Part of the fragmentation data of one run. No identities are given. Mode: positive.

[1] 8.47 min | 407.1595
[205.084] 3
[233.078] 21
[247.094] 40
[351.142] 8
[353.172] 9
[371.183] 93
[407.158] 100

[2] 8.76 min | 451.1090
[233.079] 25
[247.094] 44
[353.172] 9
[371.183] 100
[451.109] 57

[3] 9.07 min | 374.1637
[111.081] 5
[221.012] 5
[239.023] 28
[257.033] 24
[275.095] 7
[289.147] 7
[291.126] 30
[293.106] 8
[295.085] 52
[307.158] 72
[309.138] 6
[313.096] 54
[321.138] 25
[325.169] 10
[333.068] 14
[333.133] 5
[333.167] 9
[339.146] 22
[351.079] 5
[351.148] 100
[369.159] 69
[374.162] 14

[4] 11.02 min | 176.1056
[82.053] 9
[93.045] 4
[94.053] 12
[95.061] 4
[108.068] 4
[134.071] 43
[135.079] 100
[153.090] 6
[176.106] 46

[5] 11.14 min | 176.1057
[82.053] 9
[93.045] 4
[94.053] 11
[95.061] 4
[108.068] 4
[134.071] 42
[135.079] 100
[153.090] 6
[176.106] 46

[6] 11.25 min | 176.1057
[82.053] 9
[93.045] 4
[94.053] 12
[95.061] 5
[108.069] 5
[134.071] 43
[135.079] 100
[153.090] 6
[176.106] 46

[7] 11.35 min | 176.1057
[82.053] 8
[93.045] 3
[94.053] 11
[95.061] 4
[108.068] 4
[134.071] 41
[135.079] 100
[153.089] 5
[176.106] 47

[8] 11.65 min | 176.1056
[82.053] 9
[93.045] 4
[94.053] 12
[95.061] 4
[108.068] 5
[134.071] 43
[135.079] 100
[153.090] 5
[176.106] 46

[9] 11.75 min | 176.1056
[82.053] 9
[93.045] 4
[94.053] 12
[95.061] 5
[108.068] 5
[134.071] 43
[135.079] 100
[153.089] 6
[176.106] 46

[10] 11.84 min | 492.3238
[265.062] 51
[335.140] 52
[405.219] 100
[475.297] 28

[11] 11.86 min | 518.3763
[89.060] 8
[151.096] 8
[249.067] 12
[265.062] 21
[305.130] 35
[335.140] 24
[361.193] 100
[362.196] 3
[363.199] 4
[405.219] 46
[407.225] 3
[417.255] 53
[473.318] 46
[475.295] 16

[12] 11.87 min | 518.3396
[89.060] 9
[151.097] 11
[159.065] 4
[249.068] 10
[265.062] 20
[305.130] 33
[335.140] 20
[361.192] 100
[363.200] 3
[405.219] 41
[407.225] 4
[417.255] 50
[473.318] 44
[475.296] 15

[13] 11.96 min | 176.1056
[82.053] 9
[93.045] 4
[94.053] 11
[95.061] 4
[108.068] 4
[134.071] 43
[135.079] 100
[153.089] 6
[176.106] 48

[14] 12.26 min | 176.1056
[82.053] 8
[93.045] 4
[94.053] 12
[95.061] 4
[108.068] 4
[134.071] 43
[135.079] 100
[153.089] 6
[176.106] 46

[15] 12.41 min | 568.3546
[327.078] 42
[397.156] 31
[467.235] 33
[537.313] 100

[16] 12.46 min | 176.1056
[82.053] 8
[93.045] 4
[94.053] 11
[95.061] 4
[108.068] 4
[134.071] 41
[135.079] 100
[153.090] 6
[176.106] 47

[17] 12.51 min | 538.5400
[254.246] 5
[255.251] 4
[281.295] 28
[282.276] 79
[282.305] 10
[283.283] 100
[299.306] 19
[300.309] 22
[310.312] 4
[311.314] 5
[327.078] 19
[328.081] 23
[397.157] 8
[398.160] 16
[467.236] 5
[468.238] 26
[538.539] 18

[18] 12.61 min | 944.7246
[327.078] 35
[397.156] 35
[467.234] 45
[537.313] 100
[607.391] 40

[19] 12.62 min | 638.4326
[327.078] 34
[397.156] 35
[467.235] 45
[537.313] 100
[607.391] 38

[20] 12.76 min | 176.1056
[82.053] 8
[93.045] 4
[94.053] 12
[95.061] 4
[108.068] 5
[134.071] 43
[135.079] 100
[153.089] 5
[176.105] 44

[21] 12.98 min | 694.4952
[327.078] 12
[383.141] 26
[439.204] 59
[495.266] 100
[551.329] 47
[607.391] 42
[663.454] 31

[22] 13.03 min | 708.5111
[97.065] 3
[227.200] 17
[327.078] 10
[383.140] 25
[439.203] 50
[495.266] 100
[496.268] 3
[497.272] 4
[551.329] 52
[607.391] 56
[663.454] 50

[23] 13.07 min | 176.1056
[82.053] 7
[93.045] 4
[94.053] 12
[95.061] 4
[108.068] 5
[134.071] 43
[135.079] 100
[153.089] 5
[176.106] 47

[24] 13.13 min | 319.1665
[84.960] 3
[113.964] 3
[180.894] 3
[198.854] 14
[198.904] 4
[216.865] 5
[216.915] 3
[226.849] 10
[228.916] 4
[244.860] 27
[254.844] 41
[254.893] 7
[272.855] 79
[272.900] 10
[277.860] 7
[295.870] 11
[319.167] 100

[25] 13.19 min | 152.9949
[79.997] 8
[88.005] 12
[88.953] 11
[89.003] 100
[97.010] 4
[98.008] 29
[100.015] 18
[101.012] 14
[111.021] 3
[111.969] 65
[112.018] 46
[115.964] 4
[117.960] 25
[118.968] 5
[129.979] 22
[135.970] 14
[140.976] 9
[152.995] 5

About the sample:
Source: Pseudo-nitzschia multiseries
Instrument: Q Exactive
Method: Q Exactive, positive mode, top5 DDA
Material: cell extract
Extract: 20% methanol
Study: Pseudonitzschia Cell Extracts 191228
Tags: Pseudo-Nitzschia, Metabolomics, GNPS
MassIVE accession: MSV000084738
